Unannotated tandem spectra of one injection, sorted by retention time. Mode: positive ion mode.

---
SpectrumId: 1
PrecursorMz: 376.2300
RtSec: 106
mass: [97.075, 99.087, 101.068, 111.132, 113.105, 115.066, 123.154, 125.157, 127.165, 137.163, 139.146, 141.104, 153.165, 155.064, 157.049, 167.197, 169.171, 171.051, 181.157, 183.179, 185.110, 195.149, 215.191, 229.119, 246.277, 257.176, 295.260, 299.254, 301.231, 313.294, 316.220, 325.289, 331.296, 341.279, 358.086, 359.170]
height: [10, 32, 5, 7, 11, 7, 5, 3, 2, 3, 4, 6, 3, 2, 43, 3, 6, 4, 4, 3, 3, 3, 3, 3, 4, 3, 3, 7, 4, 5, 4, 4, 7, 30, 19, 100]

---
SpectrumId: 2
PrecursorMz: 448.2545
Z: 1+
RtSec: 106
mass: [97.130, 99.101, 101.070, 109.122, 111.108, 113.027, 115.123, 123.062, 125.129, 127.044, 139.134, 141.156, 153.173, 155.126, 157.073, 165.172, 167.079, 169.149, 171.119, 187.074, 204.088, 227.223, 229.188, 243.189, 301.199, 318.205, 371.259, 373.219, 381.308, 385.304, 388.318, 397.244, 403.263, 412.396, 413.175, 431.249]
height: [11, 15, 9, 13, 8, 13, 16, 14, 9, 5, 5, 9, 5, 8, 19, 5, 5, 30, 7, 7, 12, 6, 7, 7, 8, 36, 13, 7, 6, 11, 6, 8, 13, 7, 39, 100]

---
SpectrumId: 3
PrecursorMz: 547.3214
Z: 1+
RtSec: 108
mass: [123.074, 245.172, 262.313, 300.290, 343.304, 345.219, 347.181, 359.215, 373.015, 385.285, 387.328, 415.182, 417.198, 419.336, 427.092, 433.228, 443.254, 447.317, 449.149, 452.213, 458.691, 459.419, 470.368, 471.321, 485.417, 487.165, 488.343, 489.364, 501.434, 503.405, 511.146, 512.268, 528.711, 529.444, 530.310, 538.429]
height: [10, 8, 7, 12, 11, 8, 10, 7, 8, 9, 7, 8, 51, 9, 14, 15, 9, 8, 27, 7, 7, 14, 23, 14, 10, 24, 8, 23, 18, 9, 12, 43, 55, 100, 78, 8]

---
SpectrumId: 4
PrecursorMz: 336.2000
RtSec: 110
mass: [95.086, 97.065, 99.044, 101.059, 102.864, 111.081, 123.081, 131.070, 138.092, 164.108, 263.056, 275.933, 288.030, 314.808, 315.175, 315.205, 318.213]
height: [41, 100, 48, 79, 38, 37, 83, 47, 53, 58, 41, 40, 35, 37, 33, 33, 96]

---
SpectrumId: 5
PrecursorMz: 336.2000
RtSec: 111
mass: [85.104, 99.068, 101.047, 111.137, 113.104, 115.036, 123.163, 131.151, 138.128, 139.118, 157.140, 164.155, 169.039, 178.213, 179.166, 180.002, 181.100, 191.185, 194.078, 222.158, 248.202, 264.320, 273.095, 276.249, 277.242, 278.125, 282.254, 285.163, 290.131, 291.242, 294.224, 300.157, 301.098, 307.959, 318.156, 319.141]
height: [5, 10, 9, 3, 6, 11, 6, 8, 4, 3, 3, 4, 4, 3, 3, 3, 4, 6, 3, 10, 11, 6, 10, 7, 5, 10, 5, 8, 7, 4, 4, 13, 8, 6, 100, 44]

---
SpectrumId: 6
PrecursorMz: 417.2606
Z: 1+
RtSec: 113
mass: [97.037, 99.042, 101.093, 109.037, 111.130, 113.068, 123.104, 127.095, 137.087, 139.141, 141.096, 149.040, 157.052, 167.196, 169.094, 197.055, 213.088, 225.103, 227.101, 243.216, 269.134, 288.282, 299.265, 323.281, 337.174, 341.215, 343.204, 355.188, 358.293, 359.357, 365.274, 367.225, 373.289, 383.063, 399.310, 401.181]
height: [8, 12, 5, 3, 5, 7, 5, 3, 4, 5, 4, 4, 13, 4, 7, 4, 3, 4, 3, 3, 3, 3, 3, 3, 3, 18, 3, 17, 5, 3, 3, 5, 19, 33, 5, 100]

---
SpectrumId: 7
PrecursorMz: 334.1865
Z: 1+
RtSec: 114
mass: [97.117, 99.086, 109.053, 111.145, 113.081, 115.102, 123.103, 124.981, 127.129, 131.064, 139.138, 141.145, 149.087, 153.153, 157.074, 167.108, 169.183, 171.083, 183.049, 204.201, 215.188, 229.159, 238.788, 243.207, 246.140, 257.167, 260.191, 271.155, 274.132, 288.184, 289.142, 292.260, 298.267, 299.208, 316.223, 317.235]
height: [27, 23, 14, 7, 17, 16, 9, 8, 5, 11, 3, 8, 14, 3, 17, 12, 19, 23, 8, 10, 7, 8, 4, 4, 3, 5, 4, 4, 8, 5, 13, 4, 4, 35, 39, 100]

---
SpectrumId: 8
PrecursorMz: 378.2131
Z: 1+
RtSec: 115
mass: [85.062, 95.118, 97.059, 99.034, 101.080, 109.117, 111.053, 113.025, 115.037, 123.111, 125.052, 127.167, 139.122, 141.132, 142.062, 151.193, 155.170, 157.006, 159.124, 183.147, 193.233, 231.095, 248.127, 256.901, 279.811, 290.237, 304.166, 315.057, 318.204, 319.268, 320.295, 332.407, 333.252, 343.255, 360.075, 361.131]
height: [10, 10, 47, 69, 24, 11, 32, 34, 46, 24, 8, 11, 13, 21, 14, 8, 8, 45, 7, 9, 7, 7, 36, 13, 14, 10, 8, 10, 15, 7, 7, 9, 9, 14, 77, 100]

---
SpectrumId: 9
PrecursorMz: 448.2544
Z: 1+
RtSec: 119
mass: [97.024, 99.025, 101.022, 109.076, 111.017, 113.128, 115.049, 122.961, 125.095, 126.990, 137.106, 139.115, 141.154, 153.106, 155.097, 157.054, 165.070, 169.046, 171.141, 181.099, 187.084, 204.103, 243.211, 255.121, 301.133, 318.171, 371.082, 373.047, 385.160, 388.281, 397.160, 403.317, 413.203, 429.438, 430.329, 431.189]
height: [13, 16, 7, 11, 11, 9, 13, 15, 8, 6, 6, 6, 11, 6, 8, 14, 6, 21, 6, 5, 7, 5, 5, 5, 6, 33, 17, 5, 17, 7, 6, 12, 30, 6, 23, 100]

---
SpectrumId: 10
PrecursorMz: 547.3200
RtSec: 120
mass: [235.064, 258.812, 279.200, 303.272, 323.271, 324.942, 325.740, 340.027, 354.667, 369.331, 391.244, 413.362, 417.270, 427.187, 449.162, 459.227, 470.232, 472.027, 483.167, 487.072, 489.248, 501.344, 502.554, 503.382, 511.171, 512.263, 515.692, 526.238, 528.672, 529.452, 530.272, 534.641, 535.363, 536.215, 538.808, 541.368]
height: [9, 18, 8, 12, 9, 25, 9, 17, 17, 16, 10, 11, 37, 8, 21, 17, 9, 8, 8, 33, 19, 24, 9, 9, 11, 24, 24, 32, 52, 91, 70, 11, 12, 11, 100, 24]

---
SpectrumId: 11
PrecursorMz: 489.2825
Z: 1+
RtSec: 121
mass: [211.160, 250.255, 269.161, 271.228, 283.165, 296.973, 302.961, 341.346, 345.227, 353.679, 355.366, 359.217, 369.289, 375.168, 384.386, 391.073, 401.280, 412.309, 413.357, 426.290, 429.160, 431.222, 433.275, 443.374, 444.284, 445.298, 453.401, 454.314, 457.349, 467.705, 471.184, 472.250, 477.578, 481.356, 482.884, 483.526]
height: [9, 7, 8, 9, 8, 8, 8, 8, 7, 8, 8, 19, 14, 8, 21, 17, 19, 13, 10, 14, 30, 19, 8, 15, 9, 11, 10, 22, 10, 56, 100, 64, 26, 7, 72, 25]

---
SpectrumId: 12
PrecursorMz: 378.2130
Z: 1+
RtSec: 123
mass: [99.091, 109.144, 113.122, 115.150, 117.137, 139.169, 142.141, 157.171, 158.129, 159.143, 171.184, 191.141, 230.940, 244.909, 248.189, 255.251, 256.937, 273.338, 277.018, 290.223, 297.243, 315.263, 318.134, 320.281, 327.315, 329.333, 332.333, 333.346, 343.075, 346.763, 355.075, 360.160, 361.288, 368.871, 369.731, 370.380]
height: [74, 8, 26, 37, 8, 12, 6, 48, 6, 14, 9, 7, 8, 6, 26, 7, 12, 7, 6, 9, 8, 11, 13, 5, 10, 6, 8, 7, 47, 13, 6, 78, 97, 8, 100, 21]

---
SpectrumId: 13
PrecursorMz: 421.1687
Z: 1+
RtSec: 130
mass: [103.014, 133.045, 147.084, 191.004, 192.870, 207.110, 235.063, 251.714, 258.732, 265.280, 270.232, 272.768, 279.185, 280.744, 294.809, 295.718, 307.219, 310.737, 316.764, 317.718, 323.146, 330.303, 338.743, 359.208, 360.724, 363.225, 375.117, 377.290, 385.319, 393.115, 398.793, 399.733, 403.401, 404.341, 413.148, 415.371]
height: [5, 5, 3, 3, 3, 3, 4, 10, 14, 3, 2, 5, 2, 14, 4, 6, 3, 2, 6, 7, 5, 2, 4, 2, 10, 5, 4, 2, 4, 3, 18, 4, 32, 5, 100, 3]

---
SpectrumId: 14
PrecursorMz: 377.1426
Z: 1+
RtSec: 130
mass: [103.054, 133.152, 221.160, 243.263, 265.230, 294.787, 316.848, 317.798, 331.079, 342.257, 346.357, 354.743, 359.319, 360.300, 369.211]
height: [3, 2, 4, 2, 2, 3, 7, 2, 3, 3, 2, 13, 12, 4, 100]

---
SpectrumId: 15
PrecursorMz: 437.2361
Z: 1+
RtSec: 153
mass: [221.217, 229.782, 273.711, 405.199, 414.960, 419.296, 428.390]
height: [4, 5, 4, 4, 3, 3, 100]

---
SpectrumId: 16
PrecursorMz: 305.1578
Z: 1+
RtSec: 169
mass: [133.040, 175.215, 177.086, 189.107, 191.106, 193.136, 201.192, 205.125, 207.131, 209.174, 215.135, 217.183, 221.133, 223.251, 227.169, 229.027, 231.198, 241.207, 243.160, 245.180, 247.289, 249.168, 259.188, 261.140, 263.218, 270.877, 273.080, 277.159, 287.120, 288.119]
height: [7, 8, 6, 7, 14, 11, 6, 15, 6, 5, 5, 8, 7, 8, 6, 7, 5, 7, 6, 29, 8, 6, 27, 13, 9, 4, 18, 11, 100, 22]

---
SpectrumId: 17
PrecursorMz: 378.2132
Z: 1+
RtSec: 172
mass: [85.093, 95.083, 97.099, 99.075, 101.091, 111.146, 113.092, 115.071, 123.069, 125.043, 137.055, 139.091, 141.031, 151.173, 153.135, 155.183, 157.055, 159.182, 171.176, 173.095, 183.133, 203.090, 231.244, 248.159, 257.008, 289.232, 290.248, 295.209, 315.221, 316.898, 318.234, 343.280, 346.184, 350.343, 360.150, 361.177]
height: [12, 14, 26, 52, 22, 19, 20, 29, 25, 8, 15, 8, 30, 8, 9, 9, 65, 8, 8, 8, 7, 9, 9, 14, 8, 8, 14, 10, 15, 8, 24, 26, 17, 7, 87, 100]

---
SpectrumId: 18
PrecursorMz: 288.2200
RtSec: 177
mass: [85.001, 106.040, 123.156, 127.099, 227.234, 229.119, 253.162, 270.283, 271.140]
height: [20, 8, 5, 4, 4, 100, 4, 22, 30]

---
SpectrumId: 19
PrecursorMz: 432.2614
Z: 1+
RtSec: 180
mass: [111.086, 137.038, 157.086, 169.151, 191.183, 197.187, 211.092, 227.204, 237.102, 279.213, 286.928, 301.057, 303.181, 317.174, 320.716, 323.104, 329.214, 331.228, 345.176, 355.224, 356.219, 369.236, 370.406, 373.209, 375.219, 382.127, 387.188, 388.234, 389.159, 392.196, 397.214, 398.192, 401.259, 415.228, 416.205, 424.759]
height: [4, 4, 4, 5, 4, 4, 4, 3, 4, 4, 5, 3, 6, 4, 4, 4, 3, 5, 10, 4, 5, 4, 9, 19, 9, 5, 11, 4, 6, 4, 9, 12, 7, 87, 100, 7]

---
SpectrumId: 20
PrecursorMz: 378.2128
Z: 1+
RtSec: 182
mass: [85.108, 97.119, 99.076, 101.048, 109.141, 111.129, 113.080, 115.059, 123.133, 125.160, 126.893, 131.003, 137.077, 139.169, 141.059, 155.181, 157.041, 159.148, 169.208, 171.094, 183.071, 231.153, 248.133, 311.259, 315.272, 318.181, 327.162, 332.347, 333.240, 342.114, 343.210, 359.672, 360.381, 361.146, 369.176, 369.790]
height: [7, 35, 68, 29, 11, 27, 29, 35, 34, 8, 7, 6, 11, 10, 19, 11, 70, 13, 8, 8, 9, 8, 19, 7, 15, 21, 7, 9, 14, 9, 25, 18, 51, 100, 11, 8]

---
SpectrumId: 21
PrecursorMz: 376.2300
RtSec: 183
mass: [97.085, 99.062, 101.088, 109.132, 111.125, 113.143, 115.110, 123.125, 125.148, 127.171, 137.097, 139.175, 141.179, 153.118, 155.184, 157.085, 169.073, 171.143, 181.222, 183.175, 185.198, 209.244, 211.189, 215.151, 227.099, 229.224, 246.228, 299.164, 301.157, 313.176, 316.197, 318.287, 331.178, 341.090, 358.336, 359.188]
height: [11, 33, 3, 3, 6, 14, 6, 8, 4, 3, 3, 4, 4, 4, 4, 46, 9, 4, 2, 4, 3, 3, 2, 2, 3, 2, 6, 7, 3, 10, 7, 2, 7, 46, 21, 100]

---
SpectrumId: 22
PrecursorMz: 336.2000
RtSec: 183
mass: [97.065, 99.044, 111.081, 115.075, 123.081, 131.006, 131.070, 141.058, 154.866, 164.106, 204.139, 276.203, 277.141, 318.213]
height: [91, 74, 46, 61, 63, 44, 86, 36, 34, 50, 46, 33, 54, 100]

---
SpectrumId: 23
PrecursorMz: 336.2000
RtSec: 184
mass: [95.132, 99.051, 101.031, 109.115, 111.152, 131.162, 137.138, 151.076, 152.070, 157.094, 169.213, 171.124, 173.178, 182.219, 189.187, 201.205, 204.163, 206.126, 245.265, 251.100, 260.222, 262.228, 266.284, 269.222, 273.233, 276.281, 277.149, 278.216, 284.944, 290.312, 291.303, 292.151, 300.242, 301.177, 318.145, 319.227]
height: [5, 14, 16, 5, 12, 12, 5, 4, 5, 9, 5, 6, 5, 4, 6, 5, 7, 8, 6, 4, 6, 6, 5, 7, 9, 13, 28, 7, 4, 13, 7, 7, 10, 16, 100, 70]

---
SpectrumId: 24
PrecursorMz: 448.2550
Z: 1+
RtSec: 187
mass: [97.089, 99.038, 101.135, 109.124, 111.098, 113.099, 115.047, 123.128, 125.084, 137.102, 139.160, 141.055, 143.139, 157.072, 167.079, 169.107, 171.149, 179.193, 181.214, 187.114, 229.171, 243.227, 301.188, 318.297, 371.263, 373.287, 385.202, 393.195, 395.322, 397.239, 403.262, 413.199, 430.365, 431.239, 439.951, 442.503]
height: [9, 16, 8, 11, 7, 15, 11, 13, 9, 9, 6, 10, 5, 15, 6, 16, 5, 5, 5, 4, 5, 4, 6, 25, 15, 4, 17, 5, 6, 9, 19, 25, 22, 100, 6, 7]

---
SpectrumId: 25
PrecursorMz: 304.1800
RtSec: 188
mass: [95.095, 97.087, 99.087, 109.133, 111.120, 113.124, 115.048, 123.010, 127.110, 137.163, 139.153, 151.111, 157.182, 159.143, 169.146, 179.123, 187.167, 211.172, 212.255, 214.987, 227.102, 228.872, 233.175, 241.064, 244.169, 258.146, 259.175, 262.267, 269.091, 276.189, 286.113, 287.115]
height: [3, 7, 9, 5, 3, 5, 3, 3, 3, 2, 3, 2, 4, 3, 5, 2, 3, 2, 2, 6, 5, 2, 2, 4, 4, 4, 6, 2, 16, 2, 23, 100]

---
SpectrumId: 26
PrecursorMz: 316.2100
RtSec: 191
mass: [85.083, 111.033, 123.146, 155.163, 171.167, 176.083, 184.106, 187.156, 189.176, 216.118, 216.750, 239.131, 253.261, 255.185, 256.161, 257.188, 260.193, 270.108, 271.138, 280.131, 281.142, 284.141, 298.233, 299.147]
height: [10, 4, 3, 3, 2, 14, 4, 2, 3, 100, 3, 12, 4, 2, 14, 45, 7, 2, 9, 4, 13, 3, 17, 84]

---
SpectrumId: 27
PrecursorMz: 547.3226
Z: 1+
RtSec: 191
mass: [123.095, 133.007, 177.157, 197.028, 221.117, 265.068, 269.111, 309.146, 327.214, 343.182, 353.108, 357.140, 359.209, 415.397, 417.206, 449.293, 459.260, 473.288, 484.328, 485.353, 487.364, 489.336, 501.456, 502.487, 503.514, 511.310, 512.324, 513.661, 515.085, 528.641, 529.360, 530.303, 535.107, 538.171, 538.977, 547.320]
height: [3, 4, 4, 7, 3, 4, 3, 4, 3, 4, 4, 11, 3, 3, 27, 4, 6, 3, 4, 5, 9, 9, 4, 4, 4, 8, 8, 3, 5, 17, 100, 71, 3, 10, 4, 61]

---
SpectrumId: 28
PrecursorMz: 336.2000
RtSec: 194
mass: [99.135, 101.071, 113.073, 121.163, 123.077, 127.015, 131.051, 137.112, 143.111, 151.091, 155.151, 156.163, 164.204, 185.176, 187.215, 201.088, 206.230, 215.158, 219.203, 222.233, 232.290, 247.298, 248.251, 269.275, 273.130, 276.073, 277.143, 278.230, 285.167, 290.349, 291.356, 294.360, 300.344, 301.343, 318.262, 319.185]
height: [10, 14, 10, 4, 20, 3, 17, 6, 4, 3, 4, 4, 3, 5, 4, 3, 8, 5, 5, 5, 4, 5, 7, 8, 10, 14, 37, 9, 8, 7, 5, 3, 9, 16, 100, 61]

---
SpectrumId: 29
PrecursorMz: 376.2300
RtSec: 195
mass: [97.071, 99.012, 101.123, 109.089, 111.131, 113.027, 115.128, 123.092, 125.038, 137.125, 141.024, 153.141, 157.053, 169.044, 171.149, 173.110, 183.049, 195.145, 209.102, 212.985, 246.137, 271.170, 299.151, 301.235, 302.271, 313.242, 330.223, 331.234, 332.384, 340.344, 341.168, 357.365, 358.408, 359.158, 367.869, 376.228]
height: [10, 30, 6, 6, 5, 9, 8, 5, 5, 5, 4, 3, 52, 8, 5, 3, 4, 3, 7, 3, 5, 5, 9, 3, 3, 6, 3, 5, 3, 3, 33, 4, 28, 100, 3, 22]

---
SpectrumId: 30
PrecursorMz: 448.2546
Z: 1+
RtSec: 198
mass: [97.077, 99.046, 101.094, 111.098, 113.124, 115.029, 123.076, 125.069, 127.123, 131.073, 137.100, 139.072, 141.068, 155.113, 157.079, 167.155, 169.120, 183.053, 187.096, 204.158, 229.045, 301.257, 318.194, 348.864, 371.180, 381.363, 385.328, 388.196, 395.248, 397.282, 403.148, 413.220, 429.478, 430.351, 431.245, 439.894]
height: [10, 18, 7, 8, 10, 18, 13, 8, 5, 5, 6, 6, 7, 6, 15, 5, 26, 4, 8, 8, 5, 5, 34, 7, 14, 6, 9, 6, 6, 6, 16, 32, 11, 29, 100, 4]

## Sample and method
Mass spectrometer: LTQ Velos ETD
Run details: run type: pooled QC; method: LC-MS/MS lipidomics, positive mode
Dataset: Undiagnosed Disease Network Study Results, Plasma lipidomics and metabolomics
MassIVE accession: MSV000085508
